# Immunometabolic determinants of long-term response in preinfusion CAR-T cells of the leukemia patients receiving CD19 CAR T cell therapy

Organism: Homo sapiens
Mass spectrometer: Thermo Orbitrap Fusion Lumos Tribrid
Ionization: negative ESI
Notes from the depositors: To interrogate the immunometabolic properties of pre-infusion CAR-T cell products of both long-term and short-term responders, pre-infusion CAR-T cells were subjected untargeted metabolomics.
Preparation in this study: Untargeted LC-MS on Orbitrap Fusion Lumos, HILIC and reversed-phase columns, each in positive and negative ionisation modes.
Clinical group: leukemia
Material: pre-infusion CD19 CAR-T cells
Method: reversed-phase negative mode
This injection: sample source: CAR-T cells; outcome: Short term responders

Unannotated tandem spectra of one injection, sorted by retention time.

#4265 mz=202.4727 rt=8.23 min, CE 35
strong (>30%): 116.928 116.995 182.987
medium (5-30%): 154.992 117.928 99.925 132.990 135.005 182.020 112.913 195.804 116.904

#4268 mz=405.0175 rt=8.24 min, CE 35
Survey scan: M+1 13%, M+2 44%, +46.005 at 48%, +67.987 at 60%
strong (>30%): 240.989 260.995 281.001 324.990 278.985 344.977
medium (5-30%): 364.983 344.996 301.007 276.989 304.984 296.995 316.983 365.003 385.009 405.017 228.989 305.002 384.989 317.002 266.985 298.992 321.014 254.985 268.983 325.010 216.989 300.989 284.978 256.983 257.002 284.996 264.989 290.985 258.998 204.988

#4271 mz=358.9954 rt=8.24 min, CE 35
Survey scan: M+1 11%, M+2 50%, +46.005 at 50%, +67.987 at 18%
strong (>30%): 254.986 318.981 290.985 338.987 358.993
medium (5-30%): 278.987 298.993 274.992 319.000 250.993 291.199 252.989 339.006 92.995 279.005 230.987 299.012 204.989 270.998 202.992 292.983 268.983 258.998 222.998 240.989 232.984 100.933 291.005 298.975 242.986 310.992
weak (<5%): 319.017 182.987 68.995 238.992 258.982

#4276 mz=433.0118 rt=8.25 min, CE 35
strong (>30%): 288.990 268.984 308.996 332.996 306.981 240.989 352.984 392.977 372.990 312.990 329.002 328.982 152.996 284.995 324.990 353.003 278.985 256.983 304.984 264.989 276.989 292.983
medium (5-30%): 269.020 229.008 228.989 249.014 344.976 433.011 216.989 266.986 289.027 305.002 260.995 326.987 412.983 372.970

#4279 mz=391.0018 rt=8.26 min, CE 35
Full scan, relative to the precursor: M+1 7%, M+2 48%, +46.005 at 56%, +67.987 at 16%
strong (>30%): 266.986 286.992 330.981
medium (5-30%): 350.987 216.989 302.986 391.000 370.993 306.999 264.989 331.000 310.994 290.987 262.993 322.993 304.983 282.999 242.987 351.007 291.006 310.975 244.984 116.996 282.980 234.998 246.999
weak (<5%): 254.986 270.999 300.990 256.984 252.989 182.987 202.993 284.996 92.995 204.989

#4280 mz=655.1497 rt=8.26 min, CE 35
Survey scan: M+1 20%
strong (>30%): 447.133 655.147
medium (5-30%): 78.959 627.152 258.977
weak (<5%): 420.984 149.000 447.096 447.170 285.125

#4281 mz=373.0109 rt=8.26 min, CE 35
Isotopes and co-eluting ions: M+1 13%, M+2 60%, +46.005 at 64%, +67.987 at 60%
strong (>30%): 266.985 332.977 228.989 248.995 312.990 264.989 332.997 292.984 269.001 373.009 352.983 353.003
medium (5-30%): 347.165 216.989 304.983 192.989 284.995 236.979 329.154 83.931 282.980 286.992 289.007 272.997 108.990 293.003 84.931 242.986 245.002 236.995 313.009 204.989 178.992 256.984 246.999 272.978

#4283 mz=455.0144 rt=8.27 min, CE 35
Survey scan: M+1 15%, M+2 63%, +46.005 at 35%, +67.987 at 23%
strong (>30%): 290.986 310.992 330.998 374.987 354.981 326.986 394.993
medium (5-30%): 415.000 455.012 328.983 435.005 351.005 240.989 306.981 355.001 268.983 346.993 278.986 288.990 286.993 334.975 307.000 314.988 334.994 308.996 375.007 258.999 366.999 246.999 216.989 298.993 262.994 266.986 92.995 264.990 238.994

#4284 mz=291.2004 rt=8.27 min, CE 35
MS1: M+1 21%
strong (>30%): 291.199 79.957
medium (5-30%): 204.988 250.993 270.999 270.981 186.998
weak (<5%): 202.992 222.998 100.933 166.992 230.987 80.965 116.995 154.992 207.004 192.990 271.016 242.987

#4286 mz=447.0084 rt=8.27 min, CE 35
strong (>30%): 282.999 366.981 262.993 386.987 290.986 303.006 318.980 406.993 322.992 447.008 300.990 302.986 323.012 338.986 255.005 346.975 306.999 320.996 346.994 340.983
medium (5-30%): 326.987 242.987 256.984 279.005 367.001 252.989 112.985 270.998 427.000 327.006 343.018 250.993 280.983 214.993 234.999 358.993

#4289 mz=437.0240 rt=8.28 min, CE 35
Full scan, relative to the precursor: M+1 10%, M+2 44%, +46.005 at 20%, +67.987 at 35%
strong (>30%): 272.995 293.001 252.989 290.986 313.008 356.977 356.997 396.989
medium (5-30%): 376.983 336.990 328.983 316.984 377.003 288.989 308.996 240.989 266.986 268.984 416.995 310.992 296.978 216.989 264.989 302.986 417.018 333.014 269.002 306.981 337.010 222.998 112.985 437.025 397.013 152.996 329.002 317.003

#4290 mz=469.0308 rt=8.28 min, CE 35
strong (>30%): 305.001 284.995 264.989 325.008 368.977 345.014 388.983
medium (5-30%): 340.983 302.986 348.990 368.997 300.989 328.984 389.004 320.996 282.999 344.976 409.010 408.987 290.986 314.986 280.983 469.029 266.985 278.986 428.995 316.982 342.980 272.996 324.989 322.992 252.989 380.977 365.021 255.004 312.989

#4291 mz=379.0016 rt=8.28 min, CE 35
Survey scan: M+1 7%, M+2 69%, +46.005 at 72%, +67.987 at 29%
strong (>30%): 318.981 290.985 378.999 338.987 358.993
medium (5-30%): 298.993 319.000 252.989 339.006 270.999 278.988 268.984 292.983 272.995 240.989 359.013 250.993 291.005 299.012 279.005 310.993 288.990 258.998 222.999 230.987 202.992 294.981 214.992 244.983 255.005 266.986 226.993 234.999 274.994 339.025 231.005

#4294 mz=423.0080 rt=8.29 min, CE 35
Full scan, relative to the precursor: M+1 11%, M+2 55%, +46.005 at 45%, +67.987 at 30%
strong (>30%): 278.985 298.992 342.981 362.987 318.998
medium (5-30%): 314.986 423.005 402.999 382.992 248.995 322.994 266.986 274.993 302.987 276.989 316.982 256.983 343.000 294.999 228.989 296.996 339.005 294.981 354.981 334.993 322.975 363.007 246.999 318.980
weak (<5%): 214.993 303.005 317.002 174.863 292.983 323.011 268.984

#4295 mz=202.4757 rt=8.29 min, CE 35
strong (>30%): 116.928 116.995 182.987 154.992
medium (5-30%): 99.925 117.929 76.943 62.029 84.065 92.996

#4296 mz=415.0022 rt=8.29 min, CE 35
strong (>30%): 354.981 374.987 290.985 250.993 334.994 334.975 270.999 268.983 291.005 415.000 240.989 306.980 394.992 314.986 326.986 315.005 355.000 310.992 288.989 278.986 222.998 375.007 294.999 306.999
medium (5-30%): 246.999 112.985 286.993 258.999 328.983 274.993 266.986 335.013 202.992 238.993 279.005 216.989

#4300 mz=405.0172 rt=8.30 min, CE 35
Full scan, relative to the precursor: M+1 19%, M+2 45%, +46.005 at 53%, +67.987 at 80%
strong (>30%): 260.995 240.989 281.001 324.990 344.997 301.008 278.985 344.977 304.984 365.003
medium (5-30%): 364.983 276.989 316.983 296.995 385.010 405.016 254.986 384.989 266.986 228.989 256.984 248.997 252.989 284.997 204.989 321.014 317.003 305.003 238.993 257.003 258.999 298.993 294.980 268.983 325.010 216.989

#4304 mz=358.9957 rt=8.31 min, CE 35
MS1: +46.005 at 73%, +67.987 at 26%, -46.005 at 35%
strong (>30%): 254.986 318.980 290.985 358.993 338.987 278.986 298.993
medium (5-30%): 319.000 291.199 274.992 250.993 292.982 279.004 339.007 252.989 270.999 204.989 299.012 92.995 268.984 100.933 202.992 258.999 319.018 240.989 222.998 170.987 310.992 230.987 130.992 238.992 68.995 146.987 242.987 248.996 214.992

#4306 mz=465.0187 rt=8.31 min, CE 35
strong (>30%): 300.990 320.996 280.983 318.980 341.002 290.985 252.989 272.995 344.996 404.978 338.986 281.020 324.990 261.014 364.983 361.009 288.989 356.977 336.990 365.003
medium (5-30%): 384.991 340.982 424.983 316.983 376.983 268.984 301.026 356.997 240.989 306.982 304.984 241.008 276.990 444.988 308.996 465.021

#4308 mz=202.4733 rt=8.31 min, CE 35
strong (>30%): 116.928 116.995 182.987
medium (5-30%): 154.992 99.925 117.928 132.990 183.006 104.088 156.012 75.048

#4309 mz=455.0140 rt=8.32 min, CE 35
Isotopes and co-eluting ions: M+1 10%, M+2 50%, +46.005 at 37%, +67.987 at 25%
strong (>30%): 290.986 310.992 354.981 374.987 330.999 326.986
medium (5-30%): 394.993 455.011 328.983 415.000 240.989 306.999 268.984 334.994 346.993 435.007 355.001 278.986 266.987 306.980 334.975 351.005 288.989 286.993 308.996 304.984 314.987 375.007 276.990 414.977 92.995 298.993 258.998 348.989 216.988 318.980

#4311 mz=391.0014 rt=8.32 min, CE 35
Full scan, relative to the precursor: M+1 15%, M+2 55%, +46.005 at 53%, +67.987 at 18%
strong (>30%): 266.985 286.992 350.987 330.981
medium (5-30%): 302.986 216.988 370.993 391.000 306.998 310.994 264.989 262.993 290.987 331.000 322.992 304.983 351.007 371.014 282.999 242.987 214.992 234.998 244.984 254.986 284.995
weak (<5%): 291.005 303.005 311.011 282.980 92.995 310.975 240.989 116.995 222.999 306.980 300.990

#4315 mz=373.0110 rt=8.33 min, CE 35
strong (>30%): 266.985 228.989 332.977 248.995 312.990 332.997 292.984 269.001 264.989 347.165 83.930 373.009 352.983 329.154 353.003
medium (5-30%): 304.983 284.995 216.989 286.992 289.007 84.931 282.980 305.002 313.009 242.986 254.986 293.003 204.989 272.997 333.016 226.992 324.990 178.992 192.989 240.989 154.992

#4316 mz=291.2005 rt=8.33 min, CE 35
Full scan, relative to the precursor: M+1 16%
strong (>30%): 291.199 79.957
medium (5-30%): 250.993
weak (<5%): 270.999 270.980 202.992 100.933 204.989 222.998 230.987 186.998 80.965 166.992 154.992 164.995 116.995 92.995 242.986 240.989 207.004

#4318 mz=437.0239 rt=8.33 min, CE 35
strong (>30%): 272.995 293.001 252.989 356.977 313.008 290.986 376.983 336.990
medium (5-30%): 356.997 328.983 316.984 396.989 288.989 308.996 377.003 266.986 333.014 310.992 397.011 268.984 216.989 240.989 437.022 306.981 152.996 416.995 248.996 270.999 264.989 337.011 317.003 330.981 326.987 348.990 269.002 222.998

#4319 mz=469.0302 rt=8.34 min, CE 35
strong (>30%): 305.001 284.995 264.989 325.008 340.983 345.014 368.977 348.990 302.986 388.983
medium (5-30%): 368.997 408.990 328.984 389.004 320.996 300.990 278.985 428.996 469.027 292.983 380.978 322.993 342.981 448.985 252.990 266.985 314.986 272.996 360.990 298.993 216.989 282.999 316.982 276.990 303.006 341.003

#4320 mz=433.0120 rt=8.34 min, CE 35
strong (>30%): 288.989 268.983 308.996 240.988 306.980 352.983 332.996 312.990 372.990 392.977 329.002 328.982 412.983 260.995 278.985 276.989 324.990 264.989 353.003
medium (5-30%): 266.986 152.995 284.995 256.983 304.984 292.983 296.995 229.007 413.005 249.013 326.986 202.992 372.970 349.008 344.976 433.013 228.988

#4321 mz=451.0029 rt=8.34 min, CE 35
strong (>30%): 267.004 287.010 306.980 350.986 302.986 246.998 307.017 330.980 326.986 370.993 278.985 342.980 451.000 391.000 240.989 266.986 390.979 322.992 314.986
medium (5-30%): 327.023 351.006 346.992 331.000 264.989 294.980 362.986 316.982 344.977 303.005 370.973 284.995 310.994 366.979 324.990 282.999 226.992

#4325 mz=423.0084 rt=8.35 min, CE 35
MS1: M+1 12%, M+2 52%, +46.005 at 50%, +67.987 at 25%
strong (>30%): 278.985 298.992 342.981
medium (5-30%): 318.998 362.987 382.993 314.986 423.006 316.983 402.999 266.986 228.989 276.989 248.995 322.994 343.000 334.993 302.988 274.993 256.984 294.999 296.996 339.004 294.981 382.973 292.984 303.005 402.977 116.995 363.007 268.984
weak (<5%): 315.006 246.999 174.863 264.989 323.012

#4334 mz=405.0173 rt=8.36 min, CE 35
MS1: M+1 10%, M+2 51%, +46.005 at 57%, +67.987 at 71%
strong (>30%): 240.989 260.995 281.001 324.990 344.977 364.982 278.985 344.996 301.008
medium (5-30%): 316.983 304.984 365.002 276.988 405.015 296.995 384.989 385.009 228.989 266.985 254.986 321.014 268.983 298.992 317.002 252.989 305.003 204.989 257.002 325.009 258.999 336.989 300.990 288.989 256.984 238.993 154.992

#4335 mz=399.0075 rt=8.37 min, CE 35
strong (>30%): 318.980 290.985 338.986 358.992 378.999 319.000
medium (5-30%): 339.006 252.989 294.980 298.993 310.992 266.985 250.993 270.998 292.983 228.988 291.004 378.979 268.983 359.013 130.992 278.987 255.005 272.995 274.994 399.007 314.986 234.998 230.987 330.980 214.992 222.998 240.989 275.011 108.990 210.998

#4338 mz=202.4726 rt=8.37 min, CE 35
strong (>30%): 116.995 116.928 182.987
medium (5-30%): 154.992 117.928 99.925 135.005 163.000 183.006 130.992 100.933 194.208 130.016

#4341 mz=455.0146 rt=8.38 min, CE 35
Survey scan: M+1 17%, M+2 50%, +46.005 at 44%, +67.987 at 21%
strong (>30%): 290.985 310.992 374.986 330.998 354.980 326.986
medium (5-30%): 394.993 328.982 414.999 455.012 240.989 346.992 334.994 288.989 278.986 435.008 306.980 351.004 314.988 268.983 306.999 286.993 355.001 414.976 334.975 266.986 308.996 258.998 434.984 375.007 394.970 238.992 366.980 327.006 348.989 264.990

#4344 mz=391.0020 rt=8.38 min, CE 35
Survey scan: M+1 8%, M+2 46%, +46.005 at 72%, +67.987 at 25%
strong (>30%): 266.986 286.992 350.987 302.986 330.981
medium (5-30%): 391.000 370.993 216.989 304.983 331.000 322.992 306.998 264.989 310.994 254.986 282.999 290.987 262.993 351.007 244.984 270.999 311.012 310.974
weak (<5%): 100.933 303.005 291.006 282.981 370.973 234.999 342.999 92.995 242.987 305.002 252.989 371.013 178.992

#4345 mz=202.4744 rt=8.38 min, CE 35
strong (>30%): 116.928 116.995 182.987
medium (5-30%): 154.992 99.926 117.928 160.119 66.999 132.990 66.980 185.163

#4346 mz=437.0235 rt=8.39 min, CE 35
strong (>30%): 272.995 293.001 252.989 313.008 356.977 290.985 336.990 356.997 376.983 396.989
medium (5-30%): 328.983 377.003 288.989 437.021 316.984 308.996 266.986 333.014 397.012 310.992 417.017 240.989 264.989 348.990 416.993 302.986 152.996 329.002 268.983 222.998 332.978 269.002 260.996 320.996 330.999 112.985

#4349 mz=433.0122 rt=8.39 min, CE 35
strong (>30%): 288.989 268.984 240.989 308.996 352.983 306.981 332.996 329.003 392.977 372.990 312.990 412.984 328.982 278.986 353.003 392.997 260.995 292.983 228.989 276.989 324.990 433.013 304.983 256.984
medium (5-30%): 372.970 326.987 344.977 284.995 264.989 229.008 266.986 364.982 269.020 152.995 344.997 348.988

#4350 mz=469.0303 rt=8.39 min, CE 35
strong (>30%): 305.001 284.995 264.988 325.007 368.976 348.990 340.982 345.014 388.983 368.997
medium (5-30%): 302.985 408.989 300.989 320.996 322.992 389.004 328.984 217.860 278.986 342.980 292.983 428.996 448.983 266.985 469.027 314.986 272.995 312.989 360.989 341.002 228.989 344.977 323.012 362.986 318.980 290.985

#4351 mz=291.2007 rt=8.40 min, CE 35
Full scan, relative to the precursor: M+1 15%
strong (>30%): 291.199 79.957
weak (<5%): 186.998 100.933 270.999 250.993 204.989 202.992 270.980 166.992 80.965 222.998 154.992 230.987 116.995 92.995

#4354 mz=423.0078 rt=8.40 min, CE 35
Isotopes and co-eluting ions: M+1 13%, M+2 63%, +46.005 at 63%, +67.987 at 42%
strong (>30%): 278.985 298.991
medium (5-30%): 342.980 318.998 362.986 314.985 382.993 423.005 402.998 316.982 266.986 228.989 276.989 322.993 248.995 256.983 402.977 339.004 296.995 334.992 302.987 343.000 294.999 274.992 246.998 294.981 382.973 254.987 290.985 323.011
weak (<5%): 174.863 116.995 268.983 317.001 343.019 92.995
